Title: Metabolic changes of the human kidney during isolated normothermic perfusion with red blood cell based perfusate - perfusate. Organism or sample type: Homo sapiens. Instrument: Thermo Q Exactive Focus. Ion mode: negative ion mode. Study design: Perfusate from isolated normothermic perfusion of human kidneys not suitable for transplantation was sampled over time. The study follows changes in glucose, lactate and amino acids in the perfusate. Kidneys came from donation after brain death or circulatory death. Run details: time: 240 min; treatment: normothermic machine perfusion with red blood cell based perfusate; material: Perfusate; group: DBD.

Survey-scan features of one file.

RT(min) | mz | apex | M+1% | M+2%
4.21 | 199.038 | 1.4e5 | - | -
4.22 | 201.035 | 4.9e4 | - | -
4.23 | 155.865 | 3.9e4 | - | -
4.24 | 179.902 | 4.3e4 | - | -
4.27 | 357.937 | 3.5e4 | - | -
4.31 | 105.019 | 3.5e4 | - | -
4.32 | 174.887 | 5.1e4 | - | -
4.32 | 148.007 | 4.1e4 | - | -
4.36 | 189.861 | 2.6e5 | - | -
4.36 | 191.858 | 2.0e5 | - | -
4.36 | 193.854 | 9.6e4 | - | -
4.36 | 407.033 | 5.5e4 | - | -
4.36 | 105.019 | 4.0e4 | - | -
4.38 | 85.999 | 1.1e5 | - | -
4.43 | 138.056 | 5.7e4 | - | -
4.45 | 105.019 | 3.9e4 | - | -
4.45 | 182.046 | 3.4e4 | - | -
4.46 | 81.046 | 6.4e4 | - | -
4.48 | 166.054 | 1.5e5 | - | -
4.53 | 91.031 | 2.5e5 | - | -
4.55 | 123.056 | 2.3e5 | - | -
4.67 | 146.028 | 5.6e4 | - | -
4.70 | 306.058 | 3.5e4 | - | -
4.73 | 105.019 | 3.9e4 | - | -
4.74 | 223.082 | 1.3e5 | - | -
4.74 | 163.061 | 3.0e4 | - | -
4.76 | 140.986 | 6.6e4 | - | -
4.76 | 226.057 | 3.3e4 | - | -
4.79 | 152.939 | 3.7e4 | - | -
4.80 | 243.062 | 1.3e5 | - | -
4.80 | 189.139 | 9.8e4 | - | -
4.80 | 96.986 | 8.6e4 | - | -
4.82 | 127.001 | 1.7e5 | - | -
4.82 | 99.006 | 4.9e4 | - | -
4.85 | 105.019 | 3.9e4 | - | -
4.87 | 332.084 | 5.3e4 | - | -
4.87 | 214.047 | 4.8e4 | - | -
4.90 | 204.924 | 3.4e4 | - | -
4.91 | 176.983 | 4.3e4 | - | -
4.91 | 105.019 | 4.0e4 | - | -
4.95 | 143.035 | 7.3e4 | - | -
4.97 | 105.019 | 3.4e4 | - | -
4.98 | 267.073 | 3.2e4 | - | -
5.00 | 210.088 | 1.4e5 | - | -
5.02 | 221.104 | 1.9e5 | - | -
5.04 | 115.040 | 1.3e5 | - | -
5.06 | 183.934 | 7.6e4 | - | -
5.06 | 105.019 | 3.8e4 | - | -
5.11 | 137.072 | 5.1e4 | - | -
5.13 | 105.019 | 4.0e4 | - | -
5.14 | 218.876 | 2.0e5 | - | -
5.17 | 105.019 | 4.0e4 | - | -
5.18 | 150.075 | 4.7e4 | - | -
5.21 | 127.001 | 1.1e5 | - | -
5.22 | 201.906 | 5.8e4 | - | -
5.24 | 220.873 | 6.5e4 | - | -
5.24 | 89.001 | 4.9e4 | - | -
5.27 | 89.047 | 5.9e4 | - | -
5.27 | 92.011 | 3.0e4 | - | -
5.29 | 248.080 | 3.4e4 | - | -
5.29 | 147.066 | 1.1e5 | - | -
5.31 | 761.577 | 3.5e4 | 51 | -
5.36 | 215.138 | 5.0e4 | - | -
5.38 | 90.005 | 3.0e4 | - | -
5.38 | 152.071 | 4.5e4 | - | -
5.39 | 215.074 | 3.0e4 | - | -
5.40 | 235.120 | 5.9e4 | - | -
5.40 | 89.002 | 1.0e5 | - | -
5.41 | 89.046 | 1.0e5 | - | -
5.41 | 323.057 | 3.2e4 | - | -
5.43 | 92.058 | 6.9e4 | - | -
5.44 | 89.002 | 9.5e4 | - | -
5.44 | 135.045 | 5.9e4 | - | -
5.44 | 187.097 | 3.2e4 | - | -
5.44 | 195.077 | 3.1e4 | - | -
5.45 | 172.031 | 1.4e5 | - | -
5.45 | 149.993 | 1.9e5 | - | -
5.46 | 89.047 | 1.1e5 | - | -
5.46 | 191.959 | 9.1e4 | - | -
5.46 | 92.058 | 8.7e4 | - | -
5.46 | 148.980 | 8.1e4 | - | -
5.49 | 115.921 | 1.4e5 | - | -
5.49 | 216.853 | 1.3e5 | - | -
5.49 | 135.027 | 6.5e4 | - | -
5.49 | 140.009 | 3.3e4 | - | -
5.49 | 150.002 | 3.0e4 | - | -
5.49 | 188.949 | 1.3e5 | - | -
5.49 | 137.035 | 3.8e4 | - | -
5.49 | 90.050 | 3.5e4 | - | -
5.49 | 91.054 | 2.9e4 | - | -
5.50 | 89.046 | 1.2e5 | - | -
5.52 | 148.096 | 1.2e5 | - | -
5.52 | 293.176 | 3.9e4 | - | -
5.52 | 290.992 | 3.5e4 | - | -
5.53 | 94.038 | 1.9e5 | - | -
5.53 | 92.010 | 9.8e4 | - | -
5.53 | 90.004 | 3.6e4 | - | -
5.53 | 136.899 | 3.1e4 | - | -
5.54 | 224.022 | 5.3e4 | - | -
5.55 | 117.027 | 3.4e4 | - | -
